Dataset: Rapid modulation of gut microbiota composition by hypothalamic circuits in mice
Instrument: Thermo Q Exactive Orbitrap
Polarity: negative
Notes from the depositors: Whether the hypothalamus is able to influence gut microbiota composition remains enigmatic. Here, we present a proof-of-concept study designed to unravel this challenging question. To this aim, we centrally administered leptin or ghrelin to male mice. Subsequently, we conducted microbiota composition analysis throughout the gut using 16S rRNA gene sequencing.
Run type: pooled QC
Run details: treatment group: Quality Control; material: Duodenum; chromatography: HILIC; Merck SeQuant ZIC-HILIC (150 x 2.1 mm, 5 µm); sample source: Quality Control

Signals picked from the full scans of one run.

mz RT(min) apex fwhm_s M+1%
73.9708 2.11 7.7e4 43 -
259.0043 2.11 7.3e4 13 -
121.0307 2.11 5.8e4 72 -
289.0860 2.16 5.6e5 10 -
631.3498 2.16 3.3e5 33 48
841.5070 2.16 1.7e5 13 -
531.2981 2.16 9.8e4 23 -
140.0114 2.16 6.8e4 92 -
529.3011 2.16 6.0e4 13 -
387.1686 2.16 5.7e4 33 -
464.3015 2.22 4.6e5 17 -
224.0567 2.22 4.4e5 10 -
117.0570 2.22 1.7e5 50 -
515.3045 2.22 1.0e5 20 -
397.2456 2.22 8.0e4 30 -
181.0515 2.27 5.6e5 13 -
376.1436 2.27 5.6e5 17 12
491.2280 2.27 5.2e5 13 -
349.0024 2.27 4.5e5 13 -
109.0420 2.27 1.1e5 37 -
136.0527 2.27 1.0e5 23 -
645.3285 2.27 9.5e4 23 -
164.0477 2.27 6.8e4 66 -
319.1398 2.33 5.3e5 13 -
253.0176 2.33 3.6e5 13 -
229.1194 2.33 3.5e5 13 -
381.2282 2.33 2.3e5 20 -
202.0728 2.33 2.2e5 13 -
390.1956 2.33 2.2e5 30 -
249.0075 2.33 1.7e5 10 -
275.0703 2.33 1.6e5 13 -
215.1040 2.33 1.4e5 13 -
356.1539 2.33 1.4e5 20 -
374.1279 2.33 1.4e5 13 -
209.0131 2.33 1.3e5 17 -
383.2297 2.33 1.2e5 13 -
289.0199 2.33 1.0e5 13 -
102.0206 2.33 8.0e4 27 -
427.2338 2.33 7.9e4 23 -
328.1875 2.33 7.6e4 23 -
89.0028 2.33 6.8e4 53 -
138.9718 2.33 6.4e4 43 -
162.8950 2.33 5.5e4 43 -
228.9029 2.33 3.7e4 40 -
132.8691 2.38 6.6e5 53 -
87.0094 2.38 6.4e5 10 -
351.0180 2.38 6.1e5 13 -
388.1800 2.38 4.4e5 17 -
178.0003 2.38 3.6e5 13 -
347.1350 2.38 3.4e5 13 -
134.8662 2.38 3.2e5 53 -
793.5039 2.38 3.1e5 13 -
150.9815 2.38 3.0e5 13 -
242.9469 2.38 2.6e5 17 -
450.1977 2.38 2.3e5 20 -
295.0493 2.38 2.3e5 10 -
223.0576 2.38 2.1e5 13 -
503.2134 2.38 2.0e5 13 -
795.5182 2.38 1.5e5 13 -
369.0649 2.38 1.3e5 13 -
169.0152 2.38 9.6e4 33 -
425.1805 2.38 9.1e4 17 -
885.5520 2.38 8.7e4 83 -
177.0416 2.38 7.8e4 17 -
152.9786 2.38 7.8e4 17 -
439.0702 2.38 7.1e4 27 -
364.0860 2.38 5.8e4 17 -
179.0359 2.44 6.6e5 10 -
334.1329 2.44 4.5e5 17 -
538.3199 2.44 3.4e5 20 -
540.3354 2.44 2.5e5 17 -
463.1546 2.44 2.4e5 13 -
495.2231 2.44 1.9e5 13 52
357.1781 2.44 1.6e5 13 -
271.0471 2.44 1.5e5 13 -
417.2134 2.44 1.4e5 17 -
376.1799 2.44 1.4e5 30 -
372.1781 2.44 5.8e4 20 -
203.0205 2.49 2.8e5 13 -
445.2079 2.49 1.4e5 13 -
293.0512 2.49 6.5e4 17 -
139.0161 2.49 4.3e4 30 -
379.1389 2.55 6.9e5 13 -
262.0024 2.55 4.7e5 13 -
273.0375 2.55 1.4e5 17 -
409.0601 2.55 5.8e4 20 -
182.9220 2.55 5.2e4 92 -
158.0106 2.55 4.2e4 23 -
90.9901 2.55 3.3e4 46 -
173.0829 2.55 3.2e4 23 -
223.0651 2.61 6.9e5 10 -
145.0518 2.61 6.8e5 13 -
237.0805 2.61 5.4e5 13 -
367.0132 2.61 5.1e5 20 -
190.0189 2.61 5.0e5 10 -
130.9312 2.61 4.7e5 13 -
431.2290 2.61 4.3e5 20 17
83.0255 2.61 4.1e5 53 -
401.2044 2.61 4.0e5 13 -
245.9842 2.61 3.9e5 13 -
144.9245 2.61 3.6e5 187 -
105.0205 2.61 3.6e5 13 -
84.0096 2.61 3.5e5 13 -
207.0516 2.61 3.4e5 17 -
169.0516 2.61 3.1e5 53 -
144.9930 2.61 3.1e5 63 -
231.9319 2.61 3.0e5 43 -
271.0045 2.61 3.0e5 20 -
165.0236 2.61 2.9e5 13 -
103.0048 2.61 2.6e5 13 -
224.0417 2.61 2.6e5 13 -
427.1974 2.61 2.5e5 17 38
208.9863 2.61 2.3e5 17 -
236.0054 2.61 2.3e5 13 -
202.0728 2.61 2.3e5 13 -
492.2424 2.61 2.2e5 13 47
513.2521 2.61 2.2e5 23 -
723.4975 2.61 2.1e5 13 -
545.2771 2.61 2.1e5 20 -
251.0596 2.61 1.9e5 17 -
82.9465 2.61 1.8e5 17 -
221.0307 2.61 1.8e5 17 -
254.0152 2.61 1.7e5 50 -
496.3115 2.61 1.7e5 20 -
142.0521 2.61 1.7e5 23 -
89.0281 2.61 1.6e5 20 -
368.1176 2.61 1.6e5 13 -
181.0187 2.61 1.5e5 13 -
265.1477 2.61 1.4e5 33 -
348.1490 2.61 1.4e5 10 -
579.3906 2.61 1.4e5 20 -
116.9300 2.61 1.4e5 13 -
139.0049 2.61 1.3e5 13 -
84.9437 2.61 1.3e5 13 -
304.0858 2.61 1.3e5 10 -
386.1644 2.61 1.2e5 20 -
369.2144 2.61 1.2e5 13 -
237.0443 2.61 1.1e5 17 -
118.9053 2.61 1.1e5 33 -
311.1686 2.61 1.1e5 13 -
437.1810 2.61 1.0e5 20 -
63.9925 2.61 1.0e5 10 -
441.2138 2.61 1.0e5 13 -
325.1842 2.61 1.0e5 30 -
72.9933 2.61 1.0e5 13 -
79.9567 2.61 9.8e4 30 -
552.2988 2.61 8.9e4 20 -
124.0715 2.61 8.8e4 20 -
156.0063 2.61 8.2e4 33 -
107.9950 2.61 8.1e4 23 -
136.9925 2.61 8.1e4 23 -
69.0095 2.61 7.8e4 33 -
114.0209 2.61 7.7e4 79 -
661.3592 2.61 7.4e4 10 -
137.0256 2.61 7.2e4 53 -
175.0033 2.61 6.8e4 69 -
79.9552 2.61 6.5e4 33 -
316.1515 2.61 6.3e4 20 -
259.0222 2.61 6.2e4 26 -
310.9319 2.61 6.2e4 23 -
174.0240 2.61 6.1e4 43 -
177.0236 2.61 6.0e4 33 -
140.9874 2.61 5.5e4 60 -
125.0005 2.61 5.3e4 30 -
203.0568 2.61 5.3e4 46 -
346.1333 2.61 5.0e4 33 -
607.3481 2.61 5.0e4 17 -
88.0045 2.61 4.9e4 105 -
171.0674 2.61 4.8e4 37 -
304.1224 2.61 4.8e4 17 -
339.2002 2.61 4.6e4 20 -
205.0722 2.61 4.1e4 20 -
165.0204 2.61 4.1e4 40 -
155.0474 2.61 4.0e4 26 -
187.0622 2.61 3.7e4 33 -
223.0497 2.66 6.4e5 10 -
250.0681 2.66 5.3e5 10 -
193.0513 2.66 4.5e5 13 -
246.9919 2.66 4.5e5 17 -
168.0676 2.66 4.2e5 13 -
352.1222 2.66 3.8e5 13 16
206.9973 2.66 3.6e5 13 -
225.0465 2.66 2.8e5 13 -
390.1594 2.66 2.7e5 13 -
647.3452 2.66 2.0e5 13 32
362.1645 2.66 1.5e5 20 -
183.0052 2.66 1.4e5 26 -
115.0413 2.66 8.4e4 30 -
342.1672 2.66 6.8e4 30 -
175.0622 2.66 6.3e4 43 -
745.5035 2.66 6.3e4 13 -
110.0260 2.66 4.2e4 33 -
431.1925 2.72 9.9e4 23 -
471.2421 2.72 7.2e4 16 -
419.2289 2.77 2.6e5 16 -
179.0029 2.77 2.5e5 26 -
293.0778 2.77 2.4e5 13 -
308.0985 2.77 2.1e5 10 20
414.1994 2.77 2.0e5 13 -
188.0571 2.77 1.2e5 13 -
244.0286 2.77 8.8e4 20 -
187.0258 2.77 6.9e4 20 -
318.1020 2.77 6.3e4 23 -
182.9751 2.77 6.2e4 118 -
190.0728 2.82 6.9e5 13 -
134.0503 2.82 6.8e5 16 -
261.0070 2.82 5.7e5 13 -
164.0131 2.82 4.3e5 16 -
162.8402 2.82 2.7e5 30 -
191.0318 2.82 2.2e5 16 -
287.0076 2.82 1.9e5 13 -
320.1171 2.82 1.7e5 26 -
507.2231 2.82 1.6e5 13 -
138.0571 2.82 1.4e5 20 -
699.4989 2.82 1.4e5 23 60
276.0545 2.82 1.3e5 20 -
166.0100 2.82 1.1e5 16 -
254.0490 2.82 8.9e4 13 -
164.8371 2.82 7.2e4 30 -
386.1929 2.82 6.8e4 33 -
129.0336 2.82 6.0e4 13 -
94.9958 2.82 5.8e4 16 -
163.0160 2.82 4.4e4 43 -
184.9851 2.82 4.2e4 39 -
137.9764 2.82 3.6e4 26 -
187.8614 2.82 3.3e4 26 -
321.0948 2.88 6.6e5 10 -
215.1040 2.88 5.5e5 13 -
328.1879 2.88 4.9e5 13 26
443.1924 2.88 2.6e5 13 -
160.8430 2.88 2.3e5 26 -
336.1486 2.88 1.5e5 16 -
401.1818 2.88 1.4e5 16 -
429.1766 2.88 1.1e5 26 -
229.0100 2.88 8.9e4 46 -
335.0233 2.88 8.4e4 13 -
487.2372 2.88 7.7e4 16 -
268.9970 2.88 6.9e4 13 -
106.0058 2.88 4.8e4 144 -
182.9823 2.93 3.7e5 105 -
509.2753 2.93 1.8e5 26 -
210.0568 2.93 1.7e5 13 -
166.0476 2.93 1.6e5 13 -
91.9906 2.93 1.4e5 20 -
273.1090 2.93 1.3e5 16 -
390.1231 2.93 9.1e4 20 -
348.0469 2.93 9.0e4 13 -
146.0470 2.93 9.0e4 26 -
381.1015 2.93 7.1e4 13 -
332.1174 2.93 6.2e4 16 -
91.0142 2.93 5.4e4 82 -
115.9220 2.93 5.2e4 98 -
188.0107 2.93 4.4e4 33 -
479.1923 2.93 4.0e4 20 -
122.0260 2.93 3.6e4 23 -
165.0236 2.99 6.5e5 20 6
91.0014 2.99 5.3e5 36 -
278.1065 2.99 4.1e5 16 13
133.9929 2.99 2.4e5 13 -
267.0750 2.99 1.7e5 10 -
197.9906 2.99 1.6e5 16 -
147.0310 2.99 8.7e4 20 -
228.9015 2.99 4.4e4 56 -
556.2956 2.99 4.0e4 13 -
94.9726 2.99 4.0e4 43 -
229.0888 2.99 3.2e4 29 -
244.0196 3.04 7.2e5 13 -
359.0110 3.04 5.5e5 13 -
162.0571 3.04 4.2e5 13 -
193.0360 3.04 2.2e5 13 -
719.3232 3.04 2.1e5 13 -
441.1765 3.04 6.8e4 16 -
316.7392 3.10 3.4e5 13 -
226.8016 3.10 1.4e5 16 -
151.9999 3.10 4.4e4 125 -
394.2965 3.15 5.6e5 13 -
224.8039 3.15 2.1e5 16 -
153.0205 3.15 4.8e4 13 -
385.2228 3.15 3.8e4 39 -
246.9920 3.26 5.3e5 13 -
223.0650 3.26 4.9e5 13 -
128.0705 3.26 4.6e5 16 -
261.0071 3.26 3.2e5 16 -
128.3212 3.26 1.3e5 13 -
305.0814 3.26 1.0e5 16 -
511.9613 3.26 9.9e4 10 -
112.9909 3.26 7.9e4 19 -
373.1731 3.26 7.2e4 23 -
271.9031 3.26 6.4e4 19 -
225.0613 3.26 3.6e4 26 -
68.9954 3.31 7.1e5 19 -
134.8959 3.31 5.8e5 16 -
527.2676 3.31 5.5e5 13 -
216.9815 3.31 4.9e5 13 -
245.0124 3.31 4.7e5 13 -
124.5755 3.31 3.5e5 13 -
378.1593 3.31 3.4e5 13 -
242.0132 3.31 3.1e5 10 -
120.9977 3.31 2.6e5 13 -
91.9903 3.31 2.5e5 19 -
107.9950 3.31 2.3e5 10 -
82.9465 3.31 2.0e5 16 -
547.2943 3.31 1.9e5 10 -
183.0057 3.31 1.8e5 36 -
63.9925 3.31 1.8e5 13 -
556.3334 3.31 1.7e5 13 -
136.8928 3.31 1.7e5 16 -
308.1173 3.31 1.7e5 13 -
174.0239 3.31 1.6e5 13 -
512.2072 3.31 1.5e5 13 -
311.1686 3.31 1.5e5 16 -
334.1332 3.31 1.5e5 13 -
294.1017 3.31 1.5e5 10 -
116.9083 3.31 1.4e5 16 -
312.9290 3.31 1.4e5 13 -
445.2082 3.31 1.4e5 13 -
390.1597 3.31 1.1e5 16 -
72.9932 3.31 1.1e5 26 -
429.2133 3.31 1.1e5 16 -
118.9053 3.31 1.1e5 23 -
100.0049 3.31 1.0e5 23 -
160.0626 3.31 9.9e4 13 -
62.9853 3.31 9.8e4 10 -
138.9718 3.31 8.0e4 16 -
139.0048 3.31 8.0e4 29 -
323.0597 3.31 7.5e4 13 -
162.8950 3.31 6.6e4 29 -
157.8731 3.31 6.6e4 13 -
172.9423 3.31 6.2e4 29 -
91.0141 3.31 4.9e4 82 -
151.0160 3.31 4.9e4 39 -
225.0882 3.31 4.7e4 26 -
90.9936 3.31 4.4e4 95 -
375.1663 3.37 7.1e5 13 -
247.0030 3.37 6.7e5 13 -
510.2887 3.37 6.6e5 13 -
119.0362 3.37 6.1e5 16 -
164.9872 3.37 5.3e5 19 -
196.0080 3.37 5.0e5 10 -
218.9972 3.37 3.5e5 10 -
695.4680 3.37 3.3e5 26 57
220.9628 3.37 3.3e5 10 -
723.4984 3.37 3.3e5 23 49
554.3164 3.37 3.0e5 10 -
218.0132 3.37 3.0e5 10 -
80.9656 3.37 2.8e5 13 -
231.9319 3.37 2.7e5 23 -
339.0548 3.37 2.6e5 13 -
310.9315 3.37 2.5e5 10 -
484.2740 3.37 2.4e5 10 -
133.0518 3.37 2.3e5 13 -
167.0394 3.37 2.2e5 13 -
159.0309 3.37 2.2e5 13 -
318.1019 3.37 2.1e5 13 -
88.9886 3.37 2.1e5 13 -
508.3276 3.37 2.0e5 16 -
541.2828 3.37 1.9e5 10 -
265.1477 3.37 1.9e5 13 -
529.2838 3.37 1.9e5 13 -
84.0096 3.37 1.8e5 16 -
349.0027 3.37 1.6e5 10 -
444.2069 3.37 1.6e5 13 -
406.1539 3.37 1.4e5 13 -
302.1357 3.37 1.4e5 36 -
221.0129 3.37 1.2e5 13 -
352.1077 3.37 1.1e5 23 -
719.4681 3.37 1.1e5 16 -
166.0155 3.37 1.1e5 42 -
154.9998 3.37 1.0e5 13 -
379.2128 3.37 1.0e5 23 -
122.9770 3.37 1.0e5 13 -
126.0209 3.37 1.0e5 36 -
393.1953 3.37 1.0e5 23 -
325.1845 3.37 9.4e4 19 -
690.3194 3.37 8.1e4 23 -
116.9299 3.37 7.8e4 29 -
69.0094 3.37 7.6e4 23 -
114.0208 3.37 7.4e4 23 -
137.0004 3.37 6.7e4 19 -
124.9852 3.37 6.5e4 29 -
434.2229 3.37 5.6e4 13 -
145.9248 3.37 5.3e4 69 -
153.0317 3.37 4.9e4 65 -
158.0105 3.37 4.5e4 26 -
160.8981 3.37 4.1e4 36 -
178.0270 3.37 3.5e4 75 -
178.9782 3.42 3.5e5 249 -
308.1537 3.42 2.9e5 19 16
238.0215 3.42 2.3e5 16 -
262.0677 3.42 2.0e5 10 -
137.9679 3.42 1.8e5 23 -
241.0123 3.42 1.5e5 16 -
135.0323 3.42 1.4e5 59 -
243.9681 3.42 1.1e5 23 -
156.0063 3.42 6.6e4 16 -
687.3558 3.47 7.0e5 13 34
467.1920 3.47 4.9e5 13 28
144.0677 3.47 3.1e5 16 -
169.0515 3.47 2.7e5 39 -
170.0469 3.47 1.6e5 13 -
